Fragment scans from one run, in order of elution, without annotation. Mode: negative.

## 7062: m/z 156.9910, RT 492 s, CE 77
59.0139, 100

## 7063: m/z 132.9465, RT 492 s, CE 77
45.1848, 33 | 47.1581, 36 | 59.0139, 100 | 80.2135, 41 | 105.5461, 31 | 131.3375, 43

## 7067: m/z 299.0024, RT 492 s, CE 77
55.8987, 13 | 59.0140, 100 | 70.0111, 15 | 201.0256, 35

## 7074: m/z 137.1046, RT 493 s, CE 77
93.0347, 5 | 93.0459, 7 | 137.1047, 100

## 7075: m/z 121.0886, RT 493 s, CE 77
42.9467, 8 | 85.8686, 7 | 121.0887, 100

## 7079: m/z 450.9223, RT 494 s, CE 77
52.9168, 11 | 58.0803, 11 | 59.0138, 100 | 95.8959, 9 | 156.9911, 36 | 162.0610, 10 | 167.8265, 10 | 175.8476, 11 | 415.1820, 13

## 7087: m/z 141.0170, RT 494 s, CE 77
59.0139, 100

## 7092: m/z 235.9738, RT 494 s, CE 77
59.0139, 100 | 123.3793, 9 | 175.8573, 7 | 203.9550, 9

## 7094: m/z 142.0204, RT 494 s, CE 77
42.1623, 12 | 54.6954, 14 | 56.6961, 12 | 59.0138, 100 | 60.0173, 66 | 61.7007, 12 | 70.4293, 12 | 78.1703, 11 | 93.3268, 13

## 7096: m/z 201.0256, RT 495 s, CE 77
59.0139, 100 | 157.0354, 8 | 201.0253, 8

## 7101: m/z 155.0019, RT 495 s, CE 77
55.6461, 77 | 85.0059, 100 | 129.2830, 80

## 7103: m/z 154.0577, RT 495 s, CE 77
47.9995, 100 | 60.9356, 10 | 62.3519, 13 | 77.5552, 10 | 138.3883, 12

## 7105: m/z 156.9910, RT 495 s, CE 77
59.0139, 100

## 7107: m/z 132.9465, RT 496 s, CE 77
40.9519, 97 | 41.0644, 100 | 105.9965, 99

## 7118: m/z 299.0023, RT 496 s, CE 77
52.9570, 27 | 59.0140, 100 | 102.8572, 32 | 128.0587, 33 | 201.0251, 34

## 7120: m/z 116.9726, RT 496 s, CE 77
45.9272, 7 | 59.0138, 8 | 73.0296, 100 | 99.0092, 9

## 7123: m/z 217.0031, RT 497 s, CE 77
59.0139, 100 | 174.9926, 31 | 217.0025, 12

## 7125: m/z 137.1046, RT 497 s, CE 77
54.0539, 4 | 91.9809, 5 | 94.9808, 5 | 137.1047, 100

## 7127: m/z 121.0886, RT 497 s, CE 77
58.8818, 6 | 69.2865, 6 | 90.3636, 7 | 90.4515, 6 | 121.0886, 100

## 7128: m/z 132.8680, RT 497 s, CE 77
59.0139, 7 | 100.0923, 5 | 132.8679, 100

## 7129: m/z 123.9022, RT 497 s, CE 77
46.7075, 9 | 59.0550, 11 | 60.0889, 10 | 68.8216, 10 | 97.6822, 10 | 123.9021, 100

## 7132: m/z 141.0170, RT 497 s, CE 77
59.0139, 100

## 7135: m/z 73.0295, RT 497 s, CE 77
66.2848, 9 | 73.0296, 100

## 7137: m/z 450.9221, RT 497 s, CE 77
54.4439, 29 | 59.0140, 100 | 75.8546, 29 | 149.7101, 33 | 190.2409, 36 | 311.5500, 33

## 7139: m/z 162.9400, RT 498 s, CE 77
41.1197, 14 | 61.9884, 100 | 82.8136, 15 | 145.1369, 16

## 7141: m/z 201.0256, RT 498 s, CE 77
59.0139, 100 | 157.0359, 8 | 201.0254, 8

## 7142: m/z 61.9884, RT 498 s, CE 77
45.9935, 8 | 61.9884, 100

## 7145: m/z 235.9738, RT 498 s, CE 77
54.5825, 8 | 55.7473, 11 | 59.0140, 100 | 116.8732, 8 | 138.7785, 8 | 192.2546, 8 | 223.6234, 8

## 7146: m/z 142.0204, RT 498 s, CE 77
42.2525, 14 | 59.0139, 97 | 60.0171, 100 | 67.5994, 15 | 78.7114, 14

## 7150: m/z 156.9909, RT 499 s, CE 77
59.0139, 100

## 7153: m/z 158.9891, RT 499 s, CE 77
47.2426, 5 | 47.3331, 5 | 48.7608, 5 | 59.0139, 100 | 69.5774, 5 | 111.3097, 4 | 130.1008, 6 | 151.0845, 5

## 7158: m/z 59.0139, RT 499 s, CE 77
59.0140, 100

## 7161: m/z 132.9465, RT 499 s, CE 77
40.4767, 100 | 41.8881, 99 | 42.4376, 92 | 43.2107, 90 | 50.5807, 83 | 54.6789, 85 | 57.0886, 92 | 61.6006, 96 | 109.2152, 94 | 129.5193, 95

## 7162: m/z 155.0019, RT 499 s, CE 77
45.1272, 90 | 46.6197, 83 | 59.8253, 82 | 64.1642, 78 | 69.1611, 84 | 84.1967, 91 | 119.8002, 100

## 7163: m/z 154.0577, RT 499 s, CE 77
47.9995, 100 | 56.8934, 10 | 90.0513, 11

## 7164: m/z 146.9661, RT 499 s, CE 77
61.9884, 100

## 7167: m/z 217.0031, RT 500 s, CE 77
59.0139, 100 | 174.9927, 33 | 217.0028, 12

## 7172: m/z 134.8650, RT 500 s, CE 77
55.8686, 4 | 92.0254, 4 | 134.8656, 100

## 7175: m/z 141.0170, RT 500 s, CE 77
59.0139, 100

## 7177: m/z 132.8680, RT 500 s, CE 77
40.2078, 3 | 43.5380, 4 | 43.6851, 3 | 54.4785, 4 | 59.0138, 4 | 66.0576, 4 | 87.1596, 4 | 132.8679, 100

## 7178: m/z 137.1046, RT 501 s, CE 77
72.0002, 5 | 73.9206, 5 | 78.1006, 4 | 137.1047, 100

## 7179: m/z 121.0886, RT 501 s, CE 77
40.0167, 5 | 81.0265, 6 | 116.8695, 7 | 121.0887, 100

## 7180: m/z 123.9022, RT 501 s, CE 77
42.1158, 8 | 43.6043, 6 | 44.2653, 7 | 47.4661, 8 | 48.3976, 8 | 54.6290, 8 | 77.4307, 7 | 86.4183, 9 | 106.3426, 8 | 123.9022, 100

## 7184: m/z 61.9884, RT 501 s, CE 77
45.9935, 7 | 61.9884, 100

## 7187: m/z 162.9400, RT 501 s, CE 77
40.3479, 6 | 45.9934, 6 | 61.9884, 100 | 64.7722, 4 | 126.6821, 5 | 132.9630, 5

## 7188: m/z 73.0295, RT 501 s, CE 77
58.7674, 12 | 73.0296, 100

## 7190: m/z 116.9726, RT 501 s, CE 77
73.0295, 100 | 99.0093, 9 | 101.0710, 8

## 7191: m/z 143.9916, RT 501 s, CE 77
40.5766, 16 | 40.6086, 15 | 43.6975, 17 | 58.9035, 18 | 61.9885, 100 | 73.4874, 17 | 73.5062, 16 | 84.3546, 18 | 98.8194, 17

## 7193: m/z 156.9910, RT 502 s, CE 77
59.0139, 100

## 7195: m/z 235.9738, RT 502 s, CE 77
50.0916, 6 | 53.4636, 7 | 54.6600, 6 | 59.0138, 100 | 60.7770, 7 | 68.7432, 8 | 95.3139, 8 | 205.3321, 7

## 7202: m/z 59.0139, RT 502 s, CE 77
59.0140, 100

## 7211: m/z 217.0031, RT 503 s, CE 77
59.0139, 100 | 174.9927, 31 | 217.0021, 11

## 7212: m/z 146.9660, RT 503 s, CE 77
45.9936, 5 | 61.9884, 100

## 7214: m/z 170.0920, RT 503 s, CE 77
72.0092, 50 | 87.1048, 22 | 153.0654, 100 | 155.1675, 24 | 170.0930, 27

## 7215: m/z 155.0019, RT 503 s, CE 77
45.8604, 86 | 47.7970, 81 | 55.9495, 83 | 60.2467, 100 | 60.9077, 92

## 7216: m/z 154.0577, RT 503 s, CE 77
47.9995, 100 | 48.3870, 10 | 62.3598, 12 | 67.2460, 11 | 91.9645, 14 | 92.2585, 11 | 102.1541, 13 | 121.4470, 10 | 148.5853, 13

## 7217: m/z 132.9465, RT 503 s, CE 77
42.7005, 91 | 65.5189, 91 | 71.9862, 86 | 87.7385, 100 | 95.6561, 90

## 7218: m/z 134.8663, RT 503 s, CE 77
51.7460, 3 | 92.0252, 5 | 134.8655, 100

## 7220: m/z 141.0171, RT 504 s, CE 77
59.0139, 100

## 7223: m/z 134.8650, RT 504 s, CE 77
92.0259, 5 | 134.8656, 100

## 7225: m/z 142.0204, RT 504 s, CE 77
43.3145, 13 | 59.0139, 75 | 60.0172, 100

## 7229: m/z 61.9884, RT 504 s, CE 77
45.9935, 7 | 61.9885, 100

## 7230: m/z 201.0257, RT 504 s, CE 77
59.0139, 100 | 157.0360, 6

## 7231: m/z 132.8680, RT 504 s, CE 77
41.0368, 3 | 132.8681, 100

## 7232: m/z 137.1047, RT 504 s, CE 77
46.9980, 5 | 57.0572, 5 | 137.1047, 100

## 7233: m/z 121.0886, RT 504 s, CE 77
43.1683, 8 | 48.3648, 6 | 48.7687, 8 | 59.6601, 6 | 60.3327, 7 | 121.0886, 100

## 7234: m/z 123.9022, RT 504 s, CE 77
52.4656, 6 | 57.0637, 8 | 60.5854, 7 | 65.1801, 6 | 70.9859, 7 | 75.8120, 6 | 80.4227, 6 | 123.9021, 100

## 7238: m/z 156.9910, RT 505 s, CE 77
59.0139, 100

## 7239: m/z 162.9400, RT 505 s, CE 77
43.4551, 6 | 56.1710, 6 | 57.2126, 7 | 61.9884, 100 | 66.2835, 6 | 78.2494, 6 | 79.3328, 6 | 92.3927, 7

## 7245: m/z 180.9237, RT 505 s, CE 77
43.4846, 24 | 49.4087, 27 | 83.0254, 100 | 100.8474, 25 | 108.8646, 25 | 119.6835, 24 | 133.7594, 22 | 167.0013, 23

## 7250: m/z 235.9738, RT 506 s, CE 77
59.0139, 100 | 83.0914, 8 | 111.8700, 8 | 233.9085, 9

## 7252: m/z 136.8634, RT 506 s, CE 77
114.1524, 7 | 136.8631, 100

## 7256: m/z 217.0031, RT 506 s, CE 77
59.0139, 100 | 174.9926, 34 | 217.0023, 11

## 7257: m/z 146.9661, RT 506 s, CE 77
45.9935, 5 | 61.9884, 100

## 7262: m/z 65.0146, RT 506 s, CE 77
48.5478, 8 | 65.0147, 100

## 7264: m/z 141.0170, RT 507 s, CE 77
59.0139, 100

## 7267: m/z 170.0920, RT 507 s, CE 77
52.0723, 30 | 72.0094, 77 | 153.0657, 100 | 170.0935, 78

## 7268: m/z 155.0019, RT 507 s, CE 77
40.5636, 97 | 40.6204, 76 | 41.5946, 87 | 48.3843, 87 | 52.2692, 94 | 58.1027, 78 | 71.0999, 92 | 90.6971, 100 | 130.9274, 89

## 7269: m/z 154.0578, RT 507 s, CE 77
47.9995, 100 | 59.7998, 12 | 68.7141, 11 | 70.8233, 10 | 79.1754, 11 | 137.2852, 12 | 145.0360, 11

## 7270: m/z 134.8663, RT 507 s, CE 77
64.9999, 2 | 115.9752, 2 | 134.8656, 100

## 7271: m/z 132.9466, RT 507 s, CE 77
59.0138, 100 | 61.9158, 99

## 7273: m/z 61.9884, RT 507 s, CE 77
45.9935, 6 | 61.9885, 100

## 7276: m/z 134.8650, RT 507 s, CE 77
40.5308, 2 | 55.3312, 2 | 92.0255, 4 | 94.6206, 3 | 134.8655, 100

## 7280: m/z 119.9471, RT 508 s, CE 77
43.0973, 10 | 55.3771, 10 | 55.7678, 10 | 58.6925, 9 | 59.8620, 9 | 61.9884, 100 | 64.9370, 10

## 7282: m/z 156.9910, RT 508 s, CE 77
59.0139, 100

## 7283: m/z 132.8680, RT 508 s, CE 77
46.8262, 3 | 47.3071, 3 | 65.6501, 3 | 96.6283, 3 | 132.8680, 100

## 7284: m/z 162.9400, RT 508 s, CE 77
54.9113, 9 | 61.9885, 100 | 78.1065, 7 | 130.1275, 8 | 139.8960, 9

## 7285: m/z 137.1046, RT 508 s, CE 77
52.6890, 5 | 69.6429, 4 | 77.0769, 5 | 92.4619, 4 | 94.6673, 5 | 118.5923, 4 | 120.4086, 6 | 137.1049, 100

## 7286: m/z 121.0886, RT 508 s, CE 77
41.6988, 10 | 53.9249, 8 | 59.6037, 8 | 62.6133, 8 | 78.8189, 8 | 82.7434, 8 | 97.7727, 8 | 121.0886, 100

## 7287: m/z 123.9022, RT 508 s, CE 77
42.5962, 7 | 44.3792, 7 | 98.4596, 7 | 123.9022, 100

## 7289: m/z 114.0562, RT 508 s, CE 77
101.7235, 13 | 114.0563, 100

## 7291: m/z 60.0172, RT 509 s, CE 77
60.0173, 100

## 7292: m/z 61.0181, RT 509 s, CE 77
61.0181, 100

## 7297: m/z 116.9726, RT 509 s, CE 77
73.0296, 100

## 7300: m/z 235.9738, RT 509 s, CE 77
55.1130, 12 | 57.7387, 10 | 58.4473, 9 | 59.0139, 100 | 65.1092, 11

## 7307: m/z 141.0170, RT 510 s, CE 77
59.0139, 100

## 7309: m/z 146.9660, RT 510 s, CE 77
61.9884, 100

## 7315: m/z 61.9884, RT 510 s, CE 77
45.9935, 7 | 61.9884, 100

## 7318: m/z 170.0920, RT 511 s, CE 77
41.4361, 23 | 56.4551, 23 | 60.6948, 24 | 62.5025, 23 | 72.0091, 58 | 120.6362, 22 | 153.0658, 100 | 170.0926, 55

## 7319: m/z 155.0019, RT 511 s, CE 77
40.0263, 84 | 43.7061, 92 | 53.5596, 100 | 80.2741, 88 | 114.6855, 92 | 140.0450, 97

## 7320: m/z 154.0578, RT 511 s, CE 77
44.3659, 11 | 47.9995, 100 | 59.8615, 13 | 62.7951, 13 | 80.4861, 11 | 149.8159, 13

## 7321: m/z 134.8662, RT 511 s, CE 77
44.0638, 2 | 92.0254, 3 | 131.1306, 2 | 134.8654, 100

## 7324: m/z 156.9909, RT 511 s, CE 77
59.0139, 100

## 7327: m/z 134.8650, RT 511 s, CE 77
44.9758, 3 | 134.8656, 100

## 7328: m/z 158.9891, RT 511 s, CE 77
49.0230, 14 | 59.0139, 100 | 99.9256, 20 | 114.9498, 18 | 116.9290, 35

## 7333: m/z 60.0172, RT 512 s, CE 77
60.0173, 100

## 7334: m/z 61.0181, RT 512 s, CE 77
61.0181, 100

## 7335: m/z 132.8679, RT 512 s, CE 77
45.8058, 4 | 75.1719, 3 | 79.6903, 3 | 82.4319, 3 | 83.9137, 3 | 132.8680, 100

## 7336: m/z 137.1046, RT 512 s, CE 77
51.6955, 5 | 64.7110, 5 | 93.0347, 8 | 95.6776, 6 | 108.2180, 5 | 137.1046, 100

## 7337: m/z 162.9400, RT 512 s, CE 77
40.2975, 9 | 41.2295, 9 | 56.0620, 9 | 61.9885, 100 | 72.8699, 11 | 94.0407, 9 | 133.6185, 9

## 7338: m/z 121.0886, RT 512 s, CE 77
41.7795, 9 | 43.4141, 9 | 86.8256, 8 | 102.8432, 10 | 121.0887, 100

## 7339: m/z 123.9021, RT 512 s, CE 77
43.2243, 6 | 44.4573, 6 | 49.6000, 6 | 57.8843, 6 | 58.5902, 6 | 76.9890, 6 | 123.9024, 100

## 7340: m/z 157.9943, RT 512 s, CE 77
43.7638, 46 | 47.6517, 53 | 57.9758, 71 | 59.0139, 100 | 60.0173, 82 | 130.4163, 45 | 149.6819, 54

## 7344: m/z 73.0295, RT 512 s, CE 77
58.7515, 6 | 73.0296, 100

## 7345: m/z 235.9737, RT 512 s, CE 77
59.0139, 100 | 72.0362, 10 | 108.3169, 8 | 109.3132, 9 | 216.9460, 9

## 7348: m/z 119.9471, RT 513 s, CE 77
42.2347, 8 | 42.4103, 8 | 46.5614, 8 | 61.9884, 100 | 62.9878, 7 | 66.3447, 8 | 85.1139, 8 | 116.7449, 8

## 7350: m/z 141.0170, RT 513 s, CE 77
59.0139, 100

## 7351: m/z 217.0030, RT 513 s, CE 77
59.0139, 100 | 174.9925, 28 | 217.0017, 10

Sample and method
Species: Escherichia coli
Instrument: Thermo Orbitrap Exploris 240
Dose: 4x MIC
Strain: clinical isolate
Time: 2 h
Material: bacterial cell pellet
Project: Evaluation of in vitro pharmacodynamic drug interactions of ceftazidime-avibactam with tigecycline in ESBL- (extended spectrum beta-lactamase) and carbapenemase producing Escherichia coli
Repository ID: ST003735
